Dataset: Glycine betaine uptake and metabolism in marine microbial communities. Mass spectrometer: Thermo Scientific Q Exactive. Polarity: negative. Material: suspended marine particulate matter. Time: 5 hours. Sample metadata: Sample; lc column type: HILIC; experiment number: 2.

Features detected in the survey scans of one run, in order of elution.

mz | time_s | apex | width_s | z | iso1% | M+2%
60.8694 | 1106 | 7.3e5 | 8 | - | - | -
115.0388 | 1106 | 1.6e5 | 62 | - | - | -
113.0344 | 1106 | 1.5e5 | 11 | - | - | -
256.9464 | 1106 | 1.1e5 | 9 | - | - | -
61.0165 | 1107 | 1.1e6 | 16 | - | - | -
61.0008 | 1107 | 1.0e6 | 19 | - | - | -
105.9347 | 1107 | 1.2e5 | 17 | - | - | -
61.0173 | 1108 | 7.3e5 | 12 | - | - | -
89.0132 | 1108 | 2.8e5 | 9 | - | - | -
115.0289 | 1108 | 1.9e5 | 9 | - | - | -
128.0340 | 1108 | 1.2e5 | 18 | - | - | -
61.0100 | 1109 | 1.3e5 | 12 | - | - | -
190.9741 | 1109 | 9.9e4 | 6 | - | - | -
101.0232 | 1110 | 1.4e5 | 25 | - | - | -
60.8694 | 1111 | 6.8e5 | 9 | - | - | -
165.0185 | 1111 | 1.2e5 | 7 | - | - | -
166.0533 | 1113 | 1.1e5 | 25 | - | - | -
160.0506 | 1113 | 3.5e5 | 8 | - | - | -
201.0775 | 1113 | 2.7e5 | 20 | - | - | -
131.0352 | 1114 | 1.1e6 | 6 | - | - | -
82.0285 | 1114 | 1.0e6 | 4 | - | - | -
130.0399 | 1114 | 1.0e6 | 4 | - | - | -
121.0507 | 1114 | 1.0e6 | 7 | - | - | -
107.0238 | 1114 | 9.3e5 | 5 | - | - | -
120.0555 | 1114 | 9.2e5 | 11 | - | - | -
171.0667 | 1114 | 9.2e5 | 4 | - | - | -
150.0662 | 1114 | 8.9e5 | 7 | - | - | -
157.0509 | 1114 | 8.7e5 | 4 | - | - | -
133.0508 | 1114 | 8.5e5 | 4 | - | - | -
95.0238 | 1114 | 8.5e5 | 4 | - | - | -
105.0446 | 1114 | 8.0e5 | 12 | - | - | -
159.0667 | 1114 | 8.0e5 | 13 | - | - | -
175.0617 | 1114 | 7.8e5 | 11 | - | - | -
118.0398 | 1114 | 7.4e5 | 8 | - | - | -
110.0347 | 1114 | 7.2e5 | 5 | - | - | -
189.0774 | 1114 | 6.7e5 | 4 | - | - | -
124.0505 | 1114 | 6.7e5 | 5 | - | - | -
90.0085 | 1114 | 6.7e5 | 6 | - | - | -
162.0663 | 1114 | 6.2e5 | 5 | - | - | -
149.0458 | 1114 | 5.8e5 | 5 | - | - | -
121.0395 | 1114 | 5.4e5 | 5 | - | - | -
186.0777 | 1114 | 5.3e5 | 7 | - | - | -
177.0773 | 1114 | 5.2e5 | 9 | - | - | -
125.0345 | 1114 | 4.9e5 | 5 | - | - | -
172.0620 | 1114 | 4.8e5 | 10 | - | - | -
147.0665 | 1114 | 4.7e5 | 7 | - | - | -
111.0188 | 1114 | 4.6e5 | 5 | - | - | -
187.0617 | 1114 | 4.4e5 | 5 | - | - | -
140.0454 | 1114 | 4.2e5 | 10 | - | - | -
146.0349 | 1114 | 4.2e5 | 5 | - | - | -
69.0081 | 1114 | 3.8e5 | 11 | - | - | -
173.0459 | 1114 | 3.5e5 | 8 | - | - | -
198.0778 | 1114 | 3.5e5 | 13 | - | - | -
174.0665 | 1114 | 3.4e5 | 6 | - | - | -
116.0242 | 1114 | 3.3e5 | 17 | - | - | -
144.0557 | 1114 | 3.0e5 | 20 | - | - | -
133.0395 | 1114 | 2.9e5 | 7 | - | - | -
216.0886 | 1114 | 2.9e5 | 15 | - | - | -
210.0779 | 1114 | 2.5e5 | 10 | - | - | -
184.0620 | 1114 | 2.4e5 | 20 | - | - | -
127.0501 | 1114 | 2.4e5 | 10 | - | - | -
191.0567 | 1114 | 2.1e5 | 12 | - | - | -
225.0890 | 1114 | 2.0e5 | 16 | - | - | -
129.0909 | 1114 | 1.4e5 | 30 | - | - | -
204.0885 | 1114 | 1.2e5 | 9 | - | - | -
135.0188 | 1114 | 1.0e5 | 6 | - | - | -
116.9332 | 1114 | 9.2e4 | 13 | - | - | -
227.7971 | 1115 | 1.9e5 | 21 | - | - | -
60.9740 | 1115 | 1.7e5 | 5 | - | - | -
166.0613 | 1117 | 2.7e5 | 11 | - | - | -
157.0115 | 1117 | 1.2e5 | 8 | - | - | -
60.8694 | 1118 | 6.5e5 | 9 | - | - | -
265.9102 | 1118 | 1.3e5 | 25 | - | - | -
76.9687 | 1119 | 1.1e5 | 13 | - | - | -
213.0888 | 1120 | 1.0e5 | 6 | - | - | -
105.0445 | 1121 | 7.3e5 | 23 | - | - | -
161.0459 | 1121 | 3.0e5 | 21 | - | - | -
110.0429 | 1121 | 2.1e5 | 8 | - | - | -
108.0384 | 1121 | 1.4e5 | 7 | - | - | -
76.9867 | 1121 | 1.3e5 | 7 | - | - | -
100.0028 | 1121 | 1.1e5 | 15 | - | - | -
61.0165 | 1122 | 9.3e5 | 5 | - | - | -
61.0268 | 1122 | 3.1e5 | 28 | - | - | -
101.0343 | 1122 | 1.7e5 | 29 | - | - | -
88.0027 | 1122 | 1.7e5 | 28 | - | - | -
188.0570 | 1123 | 1.3e5 | 6 | - | - | -
171.1382 | 1123 | 1.0e5 | 6 | - | - | -
138.0186 | 1123 | 9.5e4 | 10 | - | - | -
158.0464 | 1123 | 9.0e4 | 7 | - | - | -
60.9829 | 1124 | 1.1e6 | 11 | - | - | -
61.0034 | 1124 | 3.0e5 | 25 | - | - | -
256.9108 | 1127 | 1.7e5 | 13 | - | - | -
227.7938 | 1128 | 2.2e5 | 47 | - | - | -
253.9024 | 1128 | 1.4e5 | 23 | - | - | -
338.8958 | 1128 | 1.1e5 | 5 | - | - | -
89.0231 | 1128 | 1.0e5 | 8 | - | - | -
60.9825 | 1129 | 9.9e5 | 7 | - | - | -
60.9566 | 1129 | 3.2e5 | 60 | - | - | -
72.9918 | 1129 | 1.1e5 | 9 | - | - | -
72.0078 | 1129 | 2.0e5 | 59 | - | - | -
98.0347 | 1129 | 1.1e5 | 8 | - | - | -
339.9042 | 1130 | 1.8e5 | 37 | - | - | -
131.0352 | 1131 | 9.6e5 | 10 | - | - | -
118.0399 | 1131 | 7.6e5 | 9 | - | - | -
107.0432 | 1131 | 5.5e5 | 14 | - | - | -
186.0777 | 1131 | 5.4e5 | 8 | - | - | -
227.7972 | 1131 | 2.2e5 | 15 | - | - | -
123.0188 | 1131 | 2.0e5 | 19 | - | - | -
96.0555 | 1131 | 1.9e5 | 27 | - | - | -
133.0589 | 1131 | 1.7e5 | 37 | - | - | -
185.0824 | 1131 | 1.7e5 | 21 | - | - | -
115.0290 | 1131 | 1.6e5 | 7 | - | - | -
200.0935 | 1131 | 1.5e5 | 12 | - | - | -
63.9994 | 1131 | 1.5e5 | 20 | - | - | -
128.0341 | 1131 | 9.3e4 | 7 | - | - | -
60.8694 | 1132 | 7.4e5 | 11 | - | - | -
137.0345 | 1134 | 3.4e5 | 13 | - | - | -
190.0727 | 1134 | 3.2e5 | 5 | - | - | -
146.0713 | 1134 | 3.0e5 | 8 | - | - | -
173.0824 | 1134 | 2.6e5 | 9 | - | - | -
76.0027 | 1134 | 2.6e5 | 11 | - | - | -
67.0289 | 1134 | 2.6e5 | 16 | - | - | -
172.9760 | 1134 | 2.4e5 | 38 | - | - | -
89.0132 | 1134 | 2.3e5 | 10 | - | - | -
228.0887 | 1134 | 2.3e5 | 34 | - | - | -
108.0554 | 1134 | 2.2e5 | 13 | - | - | -
183.0668 | 1134 | 2.1e5 | 9 | - | - | -
205.0726 | 1134 | 1.9e5 | 23 | - | - | -
135.0552 | 1134 | 1.9e5 | 8 | - | - | -
134.0713 | 1134 | 1.9e5 | 13 | - | - | -
188.0570 | 1134 | 1.7e5 | 24 | - | - | -
156.0557 | 1134 | 1.4e5 | 9 | - | - | -
158.0462 | 1134 | 1.4e5 | 12 | - | - | -
203.0932 | 1134 | 1.3e5 | 25 | - | - | -
176.0456 | 1134 | 1.2e5 | 8 | - | - | -
165.0185 | 1135 | 1.4e5 | 19 | - | - | -
96.9685 | 1135 | 1.2e5 | 26 | - | - | -
119.0239 | 1136 | 2.8e5 | 14 | - | - | -
90.0085 | 1137 | 5.6e5 | 10 | - | - | -
93.0081 | 1137 | 3.8e5 | 10 | - | - | -
256.9108 | 1137 | 1.9e5 | 37 | - | - | -
141.0003 | 1137 | 1.2e5 | 8 | - | - | -
94.0034 | 1138 | 1.6e5 | 9 | - | - | -
100.0028 | 1138 | 1.3e5 | 25 | - | - | -
60.8694 | 1139 | 6.0e5 | 9 | - | - | -
171.1381 | 1140 | 1.2e5 | 16 | - | - | -
138.0185 | 1140 | 1.2e5 | 19 | - | - | -
112.9980 | 1141 | 2.3e5 | 9 | - | - | -
80.0104 | 1141 | 1.4e5 | 9 | - | - | -
286.8883 | 1141 | 1.2e5 | 10 | - | - | -
123.9009 | 1141 | 1.2e5 | 42 | - | - | -
140.9645 | 1142 | 3.0e5 | 120 | - | - | -
133.9840 | 1142 | 9.0e4 | 8 | - | - | -
61.0173 | 1144 | 6.0e5 | 11 | - | - | -
61.0029 | 1144 | 3.1e5 | 8 | - | - | -
185.0823 | 1145 | 1.0e5 | 9 | - | - | -
128.0340 | 1146 | 1.1e5 | 8 | - | - | -
135.0553 | 1146 | 1.7e5 | 11 | - | - | -
191.0567 | 1146 | 1.7e5 | 22 | - | - | -
214.9331 | 1146 | 1.4e5 | 17 | - | - | -
174.0664 | 1146 | 1.3e5 | 11 | - | - | -
213.0883 | 1146 | 1.3e5 | 9 | - | - | -
60.8694 | 1147 | 6.4e5 | 11 | - | - | -
149.0458 | 1147 | 3.3e5 | 14 | - | - | -
200.0934 | 1147 | 1.1e5 | 7 | - | - | -
111.0188 | 1148 | 3.3e5 | 11 | - | - | -
134.0712 | 1148 | 1.4e5 | 8 | - | - | -
92.0241 | 1149 | 1.1e6 | 12 | - | - | -
148.0505 | 1149 | 1.1e6 | 11 | - | - | -
122.0347 | 1149 | 1.0e6 | 7 | - | - | -
82.0285 | 1149 | 9.3e5 | 5 | - | - | -
66.0085 | 1149 | 8.2e5 | 11 | - | - | -
124.0505 | 1149 | 6.5e5 | 7 | - | - | -
107.0239 | 1149 | 6.4e5 | 7 | - | - | -
123.0552 | 1149 | 6.3e5 | 9 | - | - | -
65.9971 | 1149 | 6.1e5 | 10 | - | - | -
108.0191 | 1149 | 6.0e5 | 5 | - | - | -
111.0551 | 1149 | 5.5e5 | 6 | - | - | -
97.0395 | 1149 | 4.9e5 | 5 | - | - | -
138.0661 | 1149 | 4.3e5 | 9 | - | - | -
76.9867 | 1149 | 3.3e5 | 8 | - | - | -
69.0081 | 1149 | 3.1e5 | 8 | - | - | -
94.0034 | 1149 | 3.1e5 | 8 | - | - | -
67.0289 | 1149 | 3.0e5 | 18 | - | - | -
76.0027 | 1149 | 2.8e5 | 8 | - | - | -
166.0612 | 1149 | 2.6e5 | 11 | - | - | -
164.0456 | 1149 | 2.5e5 | 9 | - | - | -
96.0079 | 1149 | 2.5e5 | 17 | - | - | -
161.0824 | 1149 | 2.2e5 | 7 | - | - | -
178.0615 | 1149 | 2.2e5 | 8 | - | - | -
140.0454 | 1149 | 2.1e5 | 12 | - | - | -
127.0501 | 1149 | 2.0e5 | 8 | - | - | -
150.0298 | 1149 | 1.9e5 | 15 | - | - | -
138.0297 | 1149 | 1.8e5 | 10 | - | - | -
165.0773 | 1149 | 1.8e5 | 28 | - | - | -
94.0285 | 1149 | 1.7e5 | 44 | - | - | -
228.0887 | 1149 | 1.6e5 | 8 | - | - | -
135.9440 | 1149 | 1.5e5 | 69 | - | - | -
179.0565 | 1149 | 1.4e5 | 16 | - | - | -
120.0191 | 1149 | 1.4e5 | 23 | - | - | -
